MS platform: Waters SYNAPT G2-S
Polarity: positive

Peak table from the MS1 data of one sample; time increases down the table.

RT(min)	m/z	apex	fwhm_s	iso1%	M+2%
12.66	804.651	3.8e2	16	-	-
12.66	312.362	3.7e2	80	-	-
12.68	719.521	7.5e2	49	-	-
12.68	577.446	7.2e2	9	-	-
12.68	920.732	5.9e2	5	-	-
12.68	703.545	5.6e2	28	-	-
12.68	694.546	5.4e2	13	-	-
12.68	690.482	5.3e2	13	-	-
12.68	870.743	5.3e2	23	-	-
12.68	593.598	4.7e2	15	-	-
12.68	217.105	4.4e2	27	-	-
12.68	665.387	4.3e2	79	-	-
12.70	854.547	1.1e3	19	-	-
12.70	891.669	7.0e2	28	-	-
12.70	677.511	4.0e2	23	62	-
12.70	767.577	3.9e2	26	-	-
12.71	457.271	1.1e3	15	35	-
12.71	853.667	5.5e2	12	-	-
12.71	816.648	5.4e2	21	-	-
12.71	914.673	5.0e2	20	-	-
12.73	838.572	1.6e3	18	56	-
12.73	258.279	7.9e2	101	-	-
12.73	621.359	6.9e2	6	-	-
12.73	539.354	6.0e2	21	-	-
12.73	876.713	5.1e2	21	54	-
12.73	960.665	4.4e2	5	-	-
12.73	570.456	3.8e2	21	-	-
12.75	780.589	1.2e3	18	46	-
12.75	550.343	7.8e2	16	-	-
12.75	717.505	6.2e2	16	-	-
12.75	935.647	5.4e2	5	-	-
12.75	173.079	5.2e2	45	-	-
12.75	777.539	4.7e2	25	-	-
12.75	878.655	4.1e2	18	-	-
12.75	435.200	3.9e2	5	-	-
12.75	919.694	3.9e2	19	-	-
12.77	766.572	8.9e2	22	-	-
12.77	764.562	5.5e2	19	-	-
12.77	815.666	5.1e2	12	-	-
12.77	354.284	4.4e2	30	-	-
12.77	230.141	3.7e2	11	-	-
12.78	1084.806	6.0e2	20	59	-
12.78	809.592	4.1e2	11	-	-
12.78	363.311	3.7e2	6	-	-
12.80	570.596	2.9e3	8	50	-
12.80	689.478	1.0e3	16	-	-
12.80	350.254	6.1e2	47	-	-
12.80	654.601	5.3e2	10	-	-
12.80	748.556	4.3e2	14	-	-
12.80	915.688	4.0e2	16	-	-
12.80	811.587	4.0e2	19	-	-
12.82	841.666	1.0e3	17	-	-
12.82	919.712	9.8e2	19	-	-
12.82	816.660	6.8e2	16	76	-
12.82	718.507	5.5e2	7	-	-
12.82	808.583	4.6e2	15	-	-
12.82	781.513	4.4e2	12	-	-
12.82	577.440	4.1e2	19	-	-
12.82	638.476	3.9e2	8	-	-
12.82	773.567	3.9e2	18	-	-
12.83	840.587	4.9e3	13	51	25
12.83	898.774	7.5e2	23	-	-
12.83	720.524	7.0e2	17	-	-
12.83	1014.769	6.0e2	13	-	-
12.83	236.167	5.5e2	16	-	-
12.83	903.729	5.0e2	37	-	-
12.83	775.609	4.6e2	10	-	-
12.83	177.113	4.1e2	28	-	-
12.83	900.547	4.1e2	9	-	-
12.83	745.546	4.0e2	26	-	-
12.83	703.490	3.9e2	19	-	-
12.85	733.537	8.9e2	14	-	-
12.85	705.504	8.7e2	30	-	-
12.85	756.501	8.5e2	10	-	-
12.85	280.097	6.7e2	8	-	-
12.85	787.620	6.3e2	27	-	-
12.85	872.533	6.2e2	16	52	-
12.85	877.654	6.1e2	20	-	-
12.85	813.632	5.5e2	25	-	-
12.85	759.559	4.8e2	31	-	-
12.85	843.676	4.2e2	10	-	-
12.87	856.560	4.3e3	12	55	22
12.87	920.712	8.7e2	15	-	-
12.87	533.308	6.7e2	33	-	-
12.87	892.672	6.7e2	10	-	-
12.87	827.629	5.8e2	23	-	-
12.87	621.451	5.4e2	20	-	-
12.87	775.585	5.1e2	31	-	-
12.87	199.181	4.9e2	29	-	-
12.87	689.532	4.9e2	34	59	-
12.87	793.515	4.5e2	10	-	-
12.87	705.539	4.4e2	21	-	-
12.87	731.524	4.2e2	12	-	-
12.87	822.613	3.9e2	7	-	-
12.87	783.606	3.7e2	18	-	-
12.89	1040.788	1.1e3	11	58	-
12.89	445.263	8.7e2	86	-	-
12.89	839.287	7.5e2	14	47	-
12.89	820.735	6.5e2	19	-	-
12.89	395.206	6.0e2	32	-	-
